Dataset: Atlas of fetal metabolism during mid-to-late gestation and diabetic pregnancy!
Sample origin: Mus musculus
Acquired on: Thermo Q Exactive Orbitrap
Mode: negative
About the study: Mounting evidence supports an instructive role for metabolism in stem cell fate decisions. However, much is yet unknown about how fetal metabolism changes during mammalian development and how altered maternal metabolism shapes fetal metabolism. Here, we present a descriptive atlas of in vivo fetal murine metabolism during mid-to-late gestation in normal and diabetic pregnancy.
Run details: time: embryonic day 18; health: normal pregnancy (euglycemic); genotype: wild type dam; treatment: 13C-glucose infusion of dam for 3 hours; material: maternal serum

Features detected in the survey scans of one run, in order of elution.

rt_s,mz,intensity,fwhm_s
1025,159.964,1.2e5,23
1025,202.900,1.1e5,20
1025,236.955,1.1e5,20
1025,362.794,1.0e5,17
1025,154.965,1.0e5,20
1025,385.808,8.7e4,17
1025,287.851,8.3e4,20
1025,179.909,7.3e4,24
1025,324.838,6.9e4,13
1025,718.603,6.8e4,17
1025,182.863,6.0e4,13
1025,114.979,5.7e4,20
1028,116.971,5.0e5,17
1028,218.913,4.2e5,30
1028,376.770,3.8e5,23
1028,177.930,3.8e5,30
1028,416.762,3.7e5,17
1028,116.954,3.3e5,27
1028,262.903,3.2e5,33
1028,242.894,3.0e5,33
1028,240.856,2.7e5,23
1028,141.972,2.5e5,37
1028,400.814,2.5e5,23
1028,97.982,2.1e5,40
1028,620.709,2.0e5,17
1028,430.738,1.9e5,24
1028,596.665,1.8e5,23
1028,160.969,1.6e5,23
1028,498.772,1.6e5,20
1028,106.992,1.5e5,23
1028,658.665,1.4e5,20
1028,160.941,1.3e5,30
1028,340.812,1.2e5,20
1028,560.707,1.1e5,20
1028,598.663,1.1e5,20
1028,392.782,9.9e4,17
1028,696.621,8.2e4,17
1028,622.707,8.0e4,17
1028,100.963,7.5e4,30
1028,780.603,7.0e4,14
1028,634.620,6.9e4,20
1028,125.003,6.9e4,23
1028,720.665,6.5e4,17
1028,598.728,6.4e4,27
1028,150.945,5.2e4,17
1028,500.770,5.0e4,17
1031,116.924,3.7e5,27
1031,474.727,3.5e5,27
1031,536.727,3.5e5,24
1031,476.726,1.6e5,24
1031,116.975,1.5e5,30
1031,512.683,1.4e5,27
1031,538.725,1.4e5,27
1031,116.940,1.3e5,27
1031,160.893,1.2e5,27
1031,636.683,1.2e5,27
1031,174.923,1.2e5,30
1031,72.951,1.1e5,27
1031,198.829,1.1e5,20
1031,432.736,9.9e4,24
1031,236.762,9.7e4,20
1031,660.664,9.3e4,17
1031,154.907,8.3e4,20
1031,154.862,7.9e4,24
1031,202.917,6.0e4,31
1031,638.682,6.0e4,27
1031,401.782,5.3e4,20
1031,362.858,5.3e4,20
1031,302.856,5.2e4,20
1035,156.938,1.3e5,41
1035,72.962,1.3e5,14
1035,198.894,1.3e5,20
1035,574.683,9.6e4,31
1035,236.870,8.9e4,24
1035,198.911,7.6e4,27
1035,612.638,7.1e4,27
1035,259.878,6.5e4,14
1035,203.911,5.8e4,17
1035,576.681,4.9e4,28
1035,124.964,4.4e4,17
1035,314.850,4.3e4,24
1035,134.924,4.2e4,27
1035,698.619,3.7e4,14
1035,758.620,3.6e4,14
1035,712.594,3.5e4,25
1035,600.725,2.9e4,14
1038,116.944,4.4e5,14
1038,116.973,3.6e5,17
1038,160.926,1.4e5,14
1038,72.961,1.4e5,34
1038,160.972,1.2e5,17
1038,116.964,1.0e5,37
1038,232.904,9.3e4,31
1038,72.976,9.1e4,27
1038,85.010,4.5e4,28
1038,266.010,3.9e4,46
1038,577.686,3.5e4,21
1038,678.640,2.9e4,21
1038,736.639,2.9e4,17
1038,139.956,2.9e4,21
1042,116.963,2.1e5,38
1042,194.948,9.3e4,38
1042,172.916,9.3e4,41
1042,674.639,7.0e4,28
1042,238.884,4.5e4,24
1042,176.937,4.4e4,24
1042,676.637,4.2e4,25
1042,566.696,3.0e4,17
1042,567.695,2.4e4,14
1042,650.594,2.2e4,18
1045,516.718,3.2e4,14
1049,116.967,5.2e4,18
1049,517.717,2.3e4,17
1052,183.031,3.5e4,21
1052,182.980,2.3e4,29
1052,156.907,1.4e4,204
1056,125.958,1.3e4,21
1059,504.755,2.0e4,21
1059,586.698,1.9e4,18
1059,117.953,1.5e4,18
1059,482.760,1.4e4,21
1063,504.781,2.1e4,14
1063,384.814,2.0e4,22
1063,94.969,2.0e4,50
1063,105.934,1.7e4,50
1063,570.725,1.5e4,14
1063,450.786,1.5e4,18
1063,380.821,1.4e4,21
1063,488.780,1.3e4,15
1066,256.863,1.5e4,29
1066,466.786,1.4e4,32
1066,324.855,1.3e4,29
1066,442.769,1.2e4,18
1066,120.011,1.1e4,54
1066,266.892,1.1e4,29
1070,366.843,6.5e4,32
1070,278.876,4.0e4,32
1070,432.814,3.9e4,32
1070,210.925,3.8e4,83
1070,360.824,2.6e4,32
1070,426.793,2.2e4,22
1070,364.847,1.9e4,29
1070,320.833,1.6e4,36
1070,101.979,1.3e4,65
1070,480.781,1.3e4,22
1070,280.874,1.2e4,40
1074,244.905,2.0e5,54
1074,310.876,9.6e4,57
1074,216.930,5.2e4,50
1074,350.869,3.9e4,61
1074,344.850,3.9e4,54
1074,282.902,2.9e4,43
1074,410.820,1.9e4,43
1074,103.997,1.6e4,298
1074,388.852,1.5e4,297
1074,450.813,1.3e4,29
1074,410.833,1.1e4,304
1074,192.914,1.1e4,57
1077,222.910,3.7e4,47
1077,246.903,1.6e4,54
1077,123.945,1.6e4,168
1077,334.894,1.6e4,158
1077,316.891,1.4e4,260
1077,348.873,1.2e4,43
1077,280.881,1.2e4,68
1077,308.881,1.2e4,54
1081,182.955,6.9e4,111
1081,270.892,3.9e4,132
1081,416.841,2.1e4,50
1081,174.917,2.0e4,93
1081,327.984,1.7e4,54
1081,292.874,1.5e4,86
1081,196.931,1.3e4,61
1081,352.840,1.2e4,136
1081,182.983,1.1e4,25
1084,238.888,4.3e4,111
1084,288.894,3.9e4,132
1084,328.875,3.1e4,72
1084,184.934,2.5e4,29
1084,240.889,2.0e4,65
1084,250.918,1.9e4,90
1084,240.921,1.6e4,90
1084,476.815,1.2e4,39
1084,442.828,1.2e4,86
1084,458.802,1.1e4,54
1084,312.874,1.1e4,86
1088,94.982,1.4e4,54
1092,206.948,6.8e4,235
1092,392.833,1.7e4,76
1092,394.846,1.3e4,79
1092,178.902,1.3e4,122
1092,264.900,1.3e4,72
1092,358.846,1.1e4,90
1095,188.938,1.8e5,260
1095,162.959,3.8e4,165
1095,294.902,3.4e4,161
1095,266.928,2.4e4,211
1095,304.859,2.0e4,68
1095,322.870,1.3e4,58
1095,310.884,1.2e4,54
